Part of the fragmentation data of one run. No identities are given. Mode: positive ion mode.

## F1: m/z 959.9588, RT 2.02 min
959.972:100 464.537:40 910.152:37 285.053:34 682.054:34 956.010:31 799.087:30 510.870:30 935.106:28 440.915:27 517.124:27 957.969:27 833.382:27 417.043:26 501.160:26 756.492:26 850.997:26 721.930:24 567.768:24 657.656:24 760.916:23 952.715:23

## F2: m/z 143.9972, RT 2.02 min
125.988:100 143.996:63 134.041:42 84.962:40 117.011:39 104.009:35 99.083:34 122.020:33 130.042:33 133.029:31 85.062:31 116.004:30 127.077:27 141.026:25 126.091:23 124.912:15

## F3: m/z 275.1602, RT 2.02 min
257.153:100 111.080:45 129.069:43 257.208:38 247.051:36 162.039:35 228.167:35 215.076:34 259.126:34 235.009:33 221.128:32 230.965:32 113.094:32 177.086:32 107.070:31 116.040:31 211.148:30 221.057:28 200.914:28 163.041:27 221.086:27 216.116:26

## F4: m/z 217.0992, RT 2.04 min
144.079:100 183.104:37 129.067:35 191.115:30 193.007:29 173.042:29 130.067:28 153.954:28 172.121:28 171.089:28 125.061:27 180.942:26 172.093:26 184.018:26 168.072:25 108.092:24 199.132:24 141.092:23 139.022:23 183.063:23 85.068:22 201.111:21

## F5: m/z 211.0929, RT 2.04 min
125.987:100 149.062:96 84.958:85 164.079:61 208.042:59 95.044:54 208.088:52 180.955:49 140.045:48 140.958:48 118.963:46 163.092:46 169.021:46 131.003:44 171.068:44 179.065:44 181.054:42 186.037:42 167.124:41 127.115:40 97.068:37 203.083:32

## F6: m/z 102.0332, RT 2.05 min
88.022:100 79.017:96 91.025:19 97.029:18 100.030:17 89.023:15 84.955:8 82.014:7 88.066:7 82.026:6 91.886:6 79.090:4 90.980:2

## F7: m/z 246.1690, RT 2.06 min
246.166:100 132.032:93 109.061:48 187.096:46 169.082:44 86.031:36 241.002:36 236.090:35 138.001:34 85.031:31 130.008:28 153.091:28 183.098:28 212.086:28 189.084:27 204.945:27 242.053:25 160.994:22 197.009:21 134.099:20 227.137:20 227.089:18

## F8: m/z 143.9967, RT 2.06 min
84.959:100 125.985:89 122.018:62 104.010:36 133.059:35 101.950:32 104.026:27 121.026:26 126.100:26 142.042:25 117.986:23 125.094:23 127.980:22 141.980:20 143.994:18 119.837:7

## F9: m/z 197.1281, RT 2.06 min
197.128:100 166.107:73 166.061:65 135.117:59 151.037:59 151.074:59 181.089:58 111.080:57 175.069:57 157.061:55 156.018:51 165.065:51 168.101:47 128.018:44 137.100:38 175.960:37 179.060:32 187.040:17

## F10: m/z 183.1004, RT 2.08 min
159.969:100 183.104:98 165.089:97 121.066:60 161.971:56 141.960:52 165.052:48 97.969:44 108.032:39 131.031:38 165.131:38 112.000:37 151.066:36 173.060:36 155.109:35 156.135:35 155.077:34 164.814:34 144.002:33 166.094:33 97.065:32 159.996:32

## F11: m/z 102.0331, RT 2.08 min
88.023:100 79.017:95 97.024:33 100.031:20 82.021:16 84.958:15 91.022:14 100.004:7 90.954:6

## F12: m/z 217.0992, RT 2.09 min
144.079:100 162.011:81 183.105:78 100.992:73 173.117:71 175.035:71 141.057:70 196.024:70 99.049:69 199.114:69 134.094:68 186.043:66 129.978:65 195.075:65 207.056:65 118.963:63 199.062:63 90.062:62 96.960:62 154.123:62 135.082:61 145.090:61

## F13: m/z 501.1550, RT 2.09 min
501.161:100 339.880:18 247.139:14 238.033:13 291.082:13 179.022:13 253.138:13 404.199:12 421.060:12 137.058:12 281.149:12 329.970:12 299.144:11 440.852:11 399.093:11 422.081:11 302.191:11 450.081:11 377.085:10 487.150:10 283.147:10 273.088:9

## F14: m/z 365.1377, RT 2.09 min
365.139:100 321.125:38 212.031:32 343.102:26 324.190:26 255.051:26 207.053:25 363.209:24 355.041:24 189.042:23 345.073:23 264.061:23 303.098:23 265.068:22 233.069:22 295.147:22 299.096:22 223.087:20 251.091:19 301.113:19 342.170:19 194.123:19

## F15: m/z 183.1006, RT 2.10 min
183.104:100 99.045:41 165.093:34 97.063:33 143.962:32 141.957:29 159.078:23 145.959:23 139.032:22 161.944:22 110.040:22 94.070:22 155.108:22 97.965:21 164.970:21 171.068:21 176.981:21 110.107:20 125.062:20 137.093:20 147.079:19 97.076:19

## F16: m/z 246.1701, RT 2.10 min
246.171:100 206.075:47 166.046:38 86.034:37 135.081:35 228.155:34 202.047:34 85.027:32 188.064:31 153.096:30 181.063:28 219.043:27 121.111:27 162.967:27 127.113:26 243.067:26 122.980:26 148.080:26 158.113:26 167.065:24 154.135:24 193.090:22

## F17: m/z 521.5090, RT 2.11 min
498.506:100 507.508:78 490.574:57 507.992:57 182.095:54 451.463:50 500.497:50 165.050:49 110.071:48 386.476:47 261.976:46 406.423:46 321.187:45 405.044:45 433.529:45 442.488:45 264.074:41 501.005:41 337.105:40 498.997:40 389.067:39 271.093:38

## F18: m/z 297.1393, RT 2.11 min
297.142:100 257.252:96 268.068:60 202.106:54 253.120:52 257.971:49 295.110:49 86.097:47 238.008:47 273.059:47 239.096:47 164.049:45 169.060:44 277.129:44 120.095:43 233.024:43 166.086:42 186.086:42 232.842:42 291.161:42 159.148:41 178.055:41

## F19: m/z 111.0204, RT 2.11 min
88.021:100 102.028:92 109.023:87 89.006:82 100.017:80 77.996:70 94.026:68 87.008:66 97.027:64 99.009:49 97.012:47 100.074:28 99.101:23 79.077:16 87.954:8

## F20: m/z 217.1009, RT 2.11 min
217.100:100 144.081:45 183.098:31 192.910:26 201.007:23 153.091:23 95.086:23 155.075:23 204.982:23 145.087:22 183.028:22 188.073:22 91.051:22 99.039:21 165.070:20 109.098:18 119.087:18 147.988:18 154.936:18 171.063:18 170.159:18 93.073:17

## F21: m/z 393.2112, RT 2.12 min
393.208:100 223.092:16 285.070:16 371.207:15 263.076:15 216.114:14 330.177:14 365.162:14 149.026:14 254.013:14 281.136:14 366.392:14 332.978:12 156.997:12 248.132:12 205.085:12 391.312:12 194.115:11 281.897:11 321.954:11 271.066:11 331.176:11

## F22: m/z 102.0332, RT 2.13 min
88.022:100 79.017:46 97.028:25 100.025:14 82.025:11 87.989:11 100.006:11 91.026:11 84.962:8 99.134:6 90.863:4

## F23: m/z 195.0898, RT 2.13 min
195.087:100 138.065:33 179.033:9 170.104:8 187.087:8 89.058:8 176.063:8 151.037:8 142.042:7 98.055:7 82.028:6 153.035:6 167.137:6 172.009:6 151.071:6 171.970:5 136.072:5 179.126:5 143.014:4 109.055:4

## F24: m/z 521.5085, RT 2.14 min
498.498:100 260.105:72 218.073:68 395.464:60 508.513:60 519.503:54 269.094:54 388.129:53 507.508:52 396.062:50 172.958:48 442.484:48 504.213:48 243.732:47 181.044:45 267.123:45 243.977:44 330.086:41 507.454:41 229.917:40 290.092:40 212.948:39

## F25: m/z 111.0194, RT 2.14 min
78.000:100 99.016:89 100.014:89 87.006:88 88.021:82 89.011:43

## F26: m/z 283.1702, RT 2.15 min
223.097:100 138.048:90 209.022:79 261.068:78 237.186:68 239.153:67 139.076:65 197.056:65 89.062:63 153.030:63 113.096:62 153.123:60 251.185:59 265.155:59 209.993:58 224.100:57 166.051:56 225.057:56 243.989:56 110.969:55 197.079:54 219.129:53

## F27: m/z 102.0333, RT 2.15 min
79.018:100 88.022:94 100.031:31 97.028:25 82.021:21 80.032:16 84.960:15 89.040:14 99.891:7 88.101:6 79.044:6 81.972:5 98.954:4 92.115:3 83.955:2

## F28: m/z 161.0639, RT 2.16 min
161.066:100 139.056:33 137.037:33 127.079:32 97.966:30 98.962:27 159.058:27 148.053:26 120.060:25 129.034:23 142.014:21 143.066:21 117.978:21 143.977:20 142.954:19 116.066:19 120.036:19 142.978:17 147.045:16 116.972:15 145.018:13 139.015:12

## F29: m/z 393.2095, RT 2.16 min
393.212:100 302.081:19 161.065:13 237.045:13 212.136:12 287.130:12 195.086:11 292.102:11 187.135:11 388.074:11 149.023:11 265.995:11 242.081:10 315.096:10 345.184:10 310.850:10 314.139:10 235.091:9 391.186:9 333.010:9 391.071:9 197.146:9

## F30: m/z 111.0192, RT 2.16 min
91.026:100 107.015:90 99.015:76 100.030:76 88.026:75 100.014:75 79.019:72 97.027:69 82.019:67 101.010:64 109.019:59 87.004:53 92.998:48 98.962:45 82.999:26 108.901:22

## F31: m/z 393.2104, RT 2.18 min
393.209:100 223.011:12 199.132:10 362.039:10 149.025:9 186.100:8 385.174:8 223.085:8 322.086:8 282.131:7 139.036:7 225.108:7 299.106:6 199.000:6 205.073:6 258.176:6 195.083:6 235.070:6 247.064:6 311.165:6 325.050:6 368.199:6

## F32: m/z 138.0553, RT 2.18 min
120.045:100 138.053:84 122.092:29 95.084:26 113.957:19 92.043:18 76.005:18 121.043:18 79.033:17 98.966:15 126.971:15

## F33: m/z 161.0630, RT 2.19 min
161.062:100 150.048:23 148.056:21 139.003:21 130.026:20 101.005:19 139.050:19 145.013:17 116.973:16 125.092:16 126.047:16 99.968:15 138.034:15 143.071:15 129.031:15 158.973:15 100.988:15 97.104:14 153.015:14 125.061:12 126.067:12 97.966:12

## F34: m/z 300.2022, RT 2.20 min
283.173:100 133.085:35 89.060:34 284.179:25 177.109:20 259.061:14 260.066:14 268.099:14 149.055:13 268.075:13 247.142:13 134.090:13 230.002:13 135.103:12 227.071:12 185.083:12 268.168:12 235.045:12 254.092:12 131.063:11 270.012:11 300.202:11

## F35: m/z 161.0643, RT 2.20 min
161.065:100 143.067:23 139.050:13 127.036:11 141.059:10 144.074:10 125.991:10 151.061:10 158.071:9 97.968:9 138.043:9 126.038:9 143.956:9 117.980:9 126.969:8 125.057:8 159.063:8 113.033:8 148.063:8 126.111:8 142.957:7 142.997:6

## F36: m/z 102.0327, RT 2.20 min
79.017:100 88.023:88 97.030:43 91.030:40 100.032:17 80.018:13 84.958:13 82.023:12 100.008:12 88.054:8 88.086:7 80.947:5 100.125:3

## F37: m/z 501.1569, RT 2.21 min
501.156:100 471.113:21 276.076:20 322.065:20 285.169:19 255.952:19 227.086:18 299.137:18 243.117:18 323.073:18 439.224:18 269.009:17 271.102:17 80.956:16 314.072:16 271.047:16 363.096:15 324.072:15 476.869:15 209.091:15 229.097:15 419.069:14

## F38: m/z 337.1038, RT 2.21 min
337.104:100 319.166:24 82.026:22 107.052:22 267.152:22 241.042:22 205.986:21 101.952:19 321.137:19 331.991:19 177.071:18 223.085:18 313.994:18 121.026:18 245.967:18 185.126:18 279.050:17 99.047:17 301.158:17 231.080:16 316.018:15 319.232:15

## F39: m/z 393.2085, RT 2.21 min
393.210:100 278.197:11 277.072:11 168.072:10 149.021:9 247.089:9 373.171:9 84.079:9 156.979:9 329.082:9 105.072:9 113.130:9 268.073:9 347.043:9 377.395:9 267.155:8 136.077:8 311.162:8 391.154:8 217.987:8 342.130:8 223.966:8

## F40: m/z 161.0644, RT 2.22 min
161.063:100 84.958:40 148.059:27 115.071:26 101.948:20 96.047:17 141.964:17 126.040:16 130.026:16 143.071:16 150.048:14 152.051:14 125.061:14 143.970:14 143.995:14 145.013:13 91.056:13 96.079:13 125.982:12 97.966:12 142.085:12 116.996:11

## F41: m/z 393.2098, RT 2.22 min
393.207:100 185.081:12 357.050:11 257.048:10 267.162:9 134.085:9 272.103:9 121.028:8 207.065:8 157.081:8 167.037:8 188.070:8 240.996:8 265.142:8 320.100:7 363.134:7 217.033:7 236.136:7 336.816:7 227.077:7 259.149:7 283.131:7

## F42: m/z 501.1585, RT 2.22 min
501.156:100 256.089:20 378.048:18 409.191:17 153.054:17 233.051:16 181.089:15 265.055:15 220.176:15 224.127:15 175.992:14 139.039:14 471.469:14 176.954:14 240.116:14 499.144:14 201.121:13 247.114:13 441.889:13 444.109:13 125.045:13 327.131:13

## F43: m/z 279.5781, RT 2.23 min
268.070:100 166.094:84 259.063:76 143.104:71 270.091:66 165.118:65 120.047:62 195.097:62 121.067:58 181.096:58 245.104:57 205.082:56 161.060:55 238.936:52 269.074:52 264.158:51 173.058:49 125.054:49 134.023:49 220.099:49 163.059:48 191.046:48

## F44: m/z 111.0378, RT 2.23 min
79.021:100 97.029:95 100.013:93 99.009:92 97.011:85 102.030:82 109.015:82 91.026:80 83.068:77 88.023:73 86.997:61 100.950:20

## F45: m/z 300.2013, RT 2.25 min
268.066:100 259.068:87 276.027:60 241.017:58 195.103:57 278.087:57 233.009:56 237.036:56 176.103:54 183.085:54 167.068:52 235.045:51 237.002:51 129.056:49 224.017:48 148.039:47 189.098:47 282.077:47 131.072:46 229.082:45 185.084:44 281.149:44

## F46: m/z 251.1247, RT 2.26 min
251.124:100 219.058:29 171.115:27 122.101:27 191.010:22 84.960:22 170.923:22 180.078:21 179.036:20 205.090:20 230.047:20 153.111:19 173.073:19 199.118:19 238.045:18 231.047:16 194.120:16 233.063:16 137.056:16 207.148:16 214.907:15 177.071:15

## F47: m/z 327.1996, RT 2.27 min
177.111:100 133.088:97 263.088:70 135.099:68 175.074:65 250.092:60 95.086:57 286.274:56 325.173:56 285.283:55 162.099:53 186.154:53 240.048:53 109.098:52 325.127:51 265.165:49 301.116:49 325.213:49 242.996:48 140.123:47 283.057:47 95.055:44

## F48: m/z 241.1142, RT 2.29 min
181.085:100 230.062:32 159.063:31 210.077:30 201.029:29 204.000:28 223.097:27 201.981:27 83.026:26 169.063:26 236.090:26 199.101:25 201.182:25 95.048:24 101.098:24 163.079:24 198.052:24 200.029:24 114.956:24 183.099:23 223.139:23 183.055:22

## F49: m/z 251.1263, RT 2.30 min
251.126:100 98.980:16 209.067:16 88.041:16 221.054:15 217.104:13 232.092:13 82.025:13 125.050:13 180.142:13 161.052:13 152.992:12 177.993:12 205.125:12 209.129:11 229.079:11 209.035:11 145.102:11 187.048:11 195.075:11 197.079:11 94.037:11

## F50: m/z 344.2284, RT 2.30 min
185.080:100 327.202:60 155.071:16 163.076:14 89.056:14 327.239:14 327.401:14 210.140:13 125.054:13 154.067:13 214.123:13 193.048:13 293.004:13 263.062:12 155.107:12 239.150:11 265.142:11 275.085:11 147.045:11 224.064:11 268.063:11 105.029:10

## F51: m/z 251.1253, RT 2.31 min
251.125:100 217.107:14 192.104:13 243.114:12 135.045:12 218.113:12 240.079:11 136.074:11 203.106:10 117.945:10 176.095:10 140.031:9 115.965:9 195.097:9 229.070:9 191.013:8 241.079:8 99.984:8 95.049:8 203.129:8 235.109:7 207.876:7

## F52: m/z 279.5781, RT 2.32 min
259.060:100 268.065:48 185.082:44 277.070:43 208.054:42 272.109:39 178.094:38 158.020:36 211.059:35 206.003:35 98.975:34 143.002:32 178.054:32 212.986:32 193.037:32 234.055:31 219.108:31 251.125:31 124.037:30 199.022:30 217.033:30 196.044:29

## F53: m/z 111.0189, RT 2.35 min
99.012:100 96.008:71 79.019:64 91.028:60 97.027:51 88.023:49 87.004:46 98.958:43 90.006:40 100.020:11

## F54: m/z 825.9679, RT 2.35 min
825.958:100 425.141:31 776.593:26 310.050:25 202.086:24 313.173:23 368.112:22 386.938:22 583.919:21 287.910:20 581.928:20 662.549:20 228.910:20 269.973:20 720.081:20 449.919:19 387.964:19 212.980:18 328.122:18 245.886:18 349.159:18 706.046:18

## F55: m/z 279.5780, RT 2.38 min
268.072:100 263.095:95 185.077:86 233.033:80 277.958:71 223.058:63 98.978:61 125.984:57 250.061:57 244.080:56 245.094:56 183.001:54 186.151:54 261.013:54 277.066:53 199.036:52 260.153:52 110.973:51 187.073:51 269.065:50 135.045:48 225.016:47

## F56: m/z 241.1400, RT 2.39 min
241.142:100 153.086:58 207.145:51 140.075:48 177.086:45 184.069:45 223.132:44 237.042:38 160.951:36 219.978:35 215.053:34 121.080:33 123.084:33 225.040:33 225.153:32 195.170:32 159.970:31 159.000:30 181.087:30 225.117:30 129.054:30 201.049:30

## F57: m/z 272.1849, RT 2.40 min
272.186:100 86.101:47 199.059:43 182.092:40 256.054:40 142.099:35 149.096:35 257.096:35 198.153:34 153.093:33 217.124:33 255.118:32 105.935:32 197.082:32 190.079:30 211.180:30 87.045:29 215.070:29 186.151:29 248.963:29 147.006:28 255.144:28

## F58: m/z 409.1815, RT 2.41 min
409.185:100 218.087:24 342.122:19 385.163:19 217.168:18 384.995:18 123.079:17 167.047:17 163.043:16 345.088:16 269.143:16 242.187:16 303.188:16 209.074:15 203.058:15 235.143:15 259.142:15 181.076:14 213.108:14 311.084:14 167.070:14 299.195:14

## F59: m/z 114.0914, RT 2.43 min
114.091:100 96.083:8

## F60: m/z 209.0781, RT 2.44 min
111.040:100 177.023:93 191.082:86 198.103:85 139.114:84 170.031:82 177.047:81 167.132:77 146.990:73 99.045:71 145.102:71 95.049:69 109.061:69 109.113:67 125.983:63 181.052:62 149.057:59 162.132:59 84.961:58 193.054:53 128.151:48 158.852:48

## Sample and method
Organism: Homo sapiens
Mass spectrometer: maXis
Method: maXis Impact, ESI positive
Time: 4 months after first collection (Time2)
Material: phone surface swab
Extract: ethanol-water (1:1)
Dataset: Trace detection 10 volunteers 4 months later Time2
